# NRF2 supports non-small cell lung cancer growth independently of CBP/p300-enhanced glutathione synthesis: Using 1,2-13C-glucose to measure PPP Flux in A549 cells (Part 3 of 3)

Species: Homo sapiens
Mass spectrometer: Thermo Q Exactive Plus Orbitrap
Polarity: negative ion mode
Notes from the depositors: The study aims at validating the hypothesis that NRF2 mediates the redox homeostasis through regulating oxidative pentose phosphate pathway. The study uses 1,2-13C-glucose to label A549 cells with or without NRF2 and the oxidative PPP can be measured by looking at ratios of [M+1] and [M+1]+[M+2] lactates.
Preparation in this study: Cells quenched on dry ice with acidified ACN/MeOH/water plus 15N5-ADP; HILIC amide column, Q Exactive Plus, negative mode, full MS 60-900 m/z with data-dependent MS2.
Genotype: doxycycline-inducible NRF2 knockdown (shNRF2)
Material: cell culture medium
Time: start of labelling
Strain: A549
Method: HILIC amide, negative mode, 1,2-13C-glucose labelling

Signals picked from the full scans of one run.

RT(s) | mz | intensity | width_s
298 | 125.899 | 2.4e5 | 4
298 | 303.013 | 1.6e5 | 43
298 | 95.979 | 1.2e5 | 2
298 | 378.386 | 1.1e5 | 3
299 | 176.843 | 1.2e5 | 26
299 | 194.818 | 1.1e5 | 5
299 | 218.999 | 1.2e5 | 25
299 | 94.979 | 1.4e6 | 11
299 | 287.912 | 9.6e4 | 7
299 | 116.923 | 2.4e5 | 6
300 | 217.011 | 1.9e5 | 4
300 | 293.787 | 1.8e5 | 4
300 | 260.550 | 9.9e4 | 3
300 | 389.314 | 9.5e4 | 5
300 | 155.007 | 1.3e5 | 10
300 | 155.063 | 1.1e5 | 4
300 | 327.003 | 9.4e4 | 11
300 | 116.968 | 2.4e5 | 3
300 | 194.993 | 1.0e5 | 3
301 | 134.046 | 1.0e6 | 44
301 | 518.753 | 1.5e5 | 4
301 | 295.920 | 1.2e5 | 36
301 | 343.046 | 9.8e4 | 10
301 | 249.100 | 9.5e4 | 5
301 | 100.932 | 1.5e5 | 17
301 | 352.858 | 1.4e5 | 5
302 | 99.925 | 3.1e5 | 8
302 | 512.093 | 1.5e5 | 6
302 | 283.297 | 9.5e4 | 2
302 | 125.899 | 2.5e5 | 4
302 | 518.418 | 1.8e5 | 8
302 | 392.805 | 1.2e5 | 2
302 | 214.968 | 1.0e5 | 5
302 | 142.016 | 5.0e5 | 18
302 | 116.024 | 1.3e5 | 8
302 | 116.886 | 2.5e5 | 3
302 | 194.818 | 1.0e5 | 5
302 | 328.959 | 9.5e4 | 6
303 | 511.091 | 5.4e5 | 21
303 | 116.923 | 2.5e5 | 2
303 | 290.894 | 2.1e5 | 53
303 | 60.001 | 1.8e5 | 3
303 | 378.564 | 1.3e5 | 5
303 | 394.308 | 1.1e5 | 4
303 | 383.317 | 8.1e5 | 17
303 | 125.899 | 2.6e5 | 2
303 | 342.925 | 1.3e5 | 12
303 | 372.069 | 1.4e5 | 12
303 | 371.727 | 1.0e5 | 4
304 | 132.922 | 7.9e5 | 5
304 | 116.969 | 2.5e5 | 2
304 | 60.019 | 2.3e5 | 1
304 | 116.923 | 2.2e5 | 5
304 | 249.100 | 1.0e5 | 6
304 | 137.026 | 1.2e5 | 16
304 | 226.874 | 1.0e5 | 6
304 | 306.653 | 9.6e4 | 5
304 | 94.979 | 1.4e6 | 2
304 | 383.066 | 8.7e5 | 26
304 | 283.788 | 1.7e5 | 3
304 | 155.008 | 1.2e5 | 1
304 | 132.867 | 1.1e5 | 8
304 | 511.425 | 4.5e5 | 24
304 | 116.887 | 2.4e5 | 2
304 | 125.899 | 2.3e5 | 2
304 | 310.849 | 1.8e5 | 12
304 | 306.452 | 1.4e5 | 3
305 | 388.562 | 3.6e5 | 12
305 | 61.019 | 1.8e5 | 2
305 | 60.001 | 1.5e5 | 2
305 | 297.153 | 1.2e5 | 25
305 | 379.399 | 9.9e4 | 2
305 | 269.249 | 9.5e4 | 31
305 | 85.003 | 9.5e4 | 11
305 | 60.031 | 1.7e5 | 5
305 | 248.987 | 1.1e5 | 6
305 | 194.993 | 9.6e4 | 5
306 | 94.979 | 1.3e6 | 3
306 | 155.063 | 1.2e5 | 5
306 | 65.013 | 1.5e6 | 51
306 | 233.924 | 3.0e5 | 58
306 | 60.019 | 2.7e5 | 3
306 | 407.416 | 1.0e5 | 5
306 | 311.902 | 1.4e5 | 24
306 | 200.023 | 1.2e5 | 5
306 | 194.896 | 9.7e4 | 3
306 | 334.939 | 1.6e5 | 35
306 | 155.007 | 1.3e5 | 6
307 | 383.568 | 4.3e5 | 14
307 | 125.899 | 2.1e5 | 3
307 | 372.320 | 1.2e5 | 2
307 | 368.871 | 1.9e5 | 53
307 | 116.886 | 2.4e5 | 3
307 | 116.923 | 2.1e5 | 5
307 | 348.070 | 9.8e4 | 2
308 | 132.922 | 7.5e5 | 3
308 | 186.933 | 1.3e5 | 30
308 | 194.896 | 9.6e4 | 2
308 | 123.901 | 7.5e5 | 15
308 | 60.031 | 1.7e5 | 3
308 | 143.020 | 1.0e5 | 43
309 | 116.968 | 2.3e5 | 3
309 | 226.875 | 1.1e5 | 6
309 | 155.063 | 1.1e5 | 3
309 | 99.925 | 3.1e5 | 3
309 | 248.987 | 1.2e5 | 2
309 | 124.990 | 1.0e5 | 31
309 | 116.923 | 2.0e5 | 3
310 | 94.979 | 1.4e6 | 1
310 | 125.899 | 2.8e5 | 4
310 | 234.921 | 1.7e5 | 35
310 | 390.048 | 1.1e5 | 3
310 | 217.011 | 2.0e5 | 6
310 | 194.818 | 1.0e5 | 5
310 | 252.924 | 9.5e4 | 22
311 | 132.922 | 7.0e5 | 3
311 | 116.923 | 2.1e5 | 4
311 | 306.251 | 1.5e5 | 8
311 | 511.759 | 2.9e5 | 15
311 | 365.064 | 1.1e5 | 23
311 | 194.896 | 1.0e5 | 4
311 | 388.813 | 4.1e5 | 3
311 | 288.909 | 2.4e5 | 36
311 | 155.063 | 1.2e5 | 5
311 | 110.035 | 1.1e5 | 6
311 | 512.094 | 1.1e5 | 9
311 | 456.996 | 1.1e5 | 15
311 | 194.993 | 9.7e4 | 5
311 | 126.904 | 9.5e4 | 5
312 | 310.648 | 2.1e5 | 2
312 | 184.937 | 2.0e5 | 59
312 | 383.819 | 1.6e5 | 9
312 | 228.705 | 1.0e5 | 6
312 | 94.979 | 1.5e6 | 3
312 | 155.007 | 1.3e5 | 6
312 | 237.364 | 9.8e4 | 6
313 | 154.940 | 9.3e4 | 3
313 | 137.026 | 1.1e5 | 5
313 | 372.320 | 1.2e5 | 5
314 | 99.925 | 2.9e5 | 9
314 | 94.979 | 1.3e6 | 2
314 | 194.896 | 1.2e5 | 3
315 | 132.922 | 6.9e5 | 26
315 | 384.061 | 1.0e5 | 6
315 | 213.707 | 9.7e4 | 2
315 | 232.924 | 1.5e6 | 87
315 | 313.931 | 1.2e6 | 88
315 | 116.886 | 2.5e5 | 2
315 | 116.923 | 2.2e5 | 6
315 | 210.931 | 7.6e5 | 75
315 | 125.899 | 3.3e5 | 6
315 | 379.065 | 1.3e5 | 5
315 | 144.066 | 1.0e5 | 10
315 | 208.934 | 1.8e6 | 76
315 | 169.877 | 2.2e5 | 13
315 | 194.915 | 1.3e5 | 6
315 | 306.653 | 1.2e5 | 5
315 | 407.082 | 1.1e5 | 6
316 | 96.968 | 1.7e6 | 1
316 | 577.088 | 1.0e5 | 5
316 | 109.941 | 9.9e4 | 34
316 | 286.912 | 4.7e5 | 61
316 | 394.308 | 1.8e5 | 2
316 | 271.798 | 9.3e4 | 4
316 | 116.968 | 2.4e5 | 4
316 | 209.934 | 2.3e5 | 52
316 | 391.717 | 1.4e5 | 2
316 | 155.007 | 1.3e5 | 8
316 | 155.063 | 1.2e5 | 5
316 | 96.968 | 1.8e6 | 4
316 | 94.979 | 1.5e6 | 3
316 | 293.787 | 9.5e4 | 2
317 | 283.788 | 9.9e4 | 1
317 | 194.896 | 9.9e4 | 3
317 | 125.899 | 2.8e5 | 5
317 | 116.923 | 2.1e5 | 8
318 | 224.877 | 2.9e5 | 81
318 | 130.956 | 1.5e5 | 22
318 | 311.049 | 1.1e5 | 6
318 | 60.019 | 2.7e5 | 2
318 | 250.981 | 3.7e5 | 59
319 | 114.934 | 1.3e6 | 9
319 | 60.001 | 1.8e5 | 3
319 | 76.969 | 1.7e5 | 17
319 | 336.899 | 1.4e5 | 24
319 | 136.947 | 1.2e5 | 33
319 | 372.069 | 1.2e5 | 1
319 | 194.817 | 9.9e4 | 8
319 | 96.968 | 1.7e6 | 3
319 | 116.924 | 1.7e5 | 1
319 | 297.280 | 1.0e5 | 18
320 | 60.031 | 1.7e5 | 2
320 | 218.963 | 1.2e5 | 29
320 | 391.717 | 1.2e5 | 4
321 | 288.291 | 3.3e5 | 4
321 | 116.887 | 1.9e5 | 2
321 | 60.001 | 1.3e5 | 2
321 | 125.899 | 2.1e5 | 3
321 | 137.026 | 1.1e5 | 4
322 | 60.031 | 1.8e5 | 3
